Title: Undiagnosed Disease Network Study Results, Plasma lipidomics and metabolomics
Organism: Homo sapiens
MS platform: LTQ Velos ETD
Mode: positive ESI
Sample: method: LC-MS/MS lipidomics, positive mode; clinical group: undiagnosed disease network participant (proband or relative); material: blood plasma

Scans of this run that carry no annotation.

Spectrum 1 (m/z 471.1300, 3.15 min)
mz,intensity
167.088,7
325.310,7
341.387,9
351.241,8
355.283,6
367.250,9
381.211,6
383.294,7
397.015,10
410.087,11
411.191,15
412.005,6
413.220,8
425.304,8
427.499,6
430.018,9
435.233,24
439.238,22
452.402,21
453.296,100
454.144,15
462.824,13

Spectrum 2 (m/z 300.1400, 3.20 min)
mz,intensity
99.034,4
240.016,8
241.081,7
256.225,5
282.351,23
283.171,100

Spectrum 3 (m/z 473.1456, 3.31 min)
mz,intensity
253.239,5
259.167,5
343.257,4
372.908,6
375.164,7
383.409,4
390.151,4
405.242,4
409.161,100
410.180,20
413.314,19
415.260,4
417.125,14
427.008,4
431.835,10
437.327,12
441.161,5
454.290,9
455.335,46
456.322,7

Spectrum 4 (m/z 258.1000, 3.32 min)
mz,intensity
99.030,42
104.064,7
111.082,7
156.104,5
158.992,5
160.026,17
171.208,9
172.080,18
176.045,8
181.115,7
197.100,6
198.161,6
201.167,8
212.112,18
215.092,10
217.011,7
222.085,10
223.146,8
226.045,5
230.194,10
240.174,22
241.139,100

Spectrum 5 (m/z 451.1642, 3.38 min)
mz,intensity
331.131,5
387.153,54
395.091,100
433.121,49

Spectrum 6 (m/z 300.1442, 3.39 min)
mz,intensity
114.062,8
168.194,7
226.216,7
254.130,5
282.144,27
283.062,100
300.143,63

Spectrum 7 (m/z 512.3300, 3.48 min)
mz,intensity
104.107,25
184.073,100
494.324,10
512.334,50

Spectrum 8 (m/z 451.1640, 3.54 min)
mz,intensity
331.086,4
387.108,57
395.015,100
433.064,51

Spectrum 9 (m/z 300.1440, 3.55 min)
mz,intensity
90.039,4
167.120,6
168.164,7
194.172,7
198.785,4
218.258,4
226.276,9
236.835,5
240.088,8
242.045,4
257.135,5
283.260,100

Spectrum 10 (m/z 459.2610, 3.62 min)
mz,intensity
139.003,12
142.948,100
142.974,11
164.930,18
219.269,15
269.141,14
276.973,12
280.947,15
289.315,14
302.987,12
339.249,31
357.147,70
361.872,13
401.210,29
403.202,47
404.894,13

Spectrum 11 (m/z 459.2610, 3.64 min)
mz,intensity
183.114,7
273.114,6
281.044,8
283.151,7
301.133,7
327.279,8
329.137,15
336.153,7
339.183,41
357.117,13
358.136,7
361.086,31
398.780,20
401.299,8
403.276,31
415.341,14
417.826,9
423.294,9
431.079,7
441.250,64
442.529,100
450.237,6

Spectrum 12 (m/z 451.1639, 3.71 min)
mz,intensity
331.017,5
387.086,56
395.005,100
433.037,52
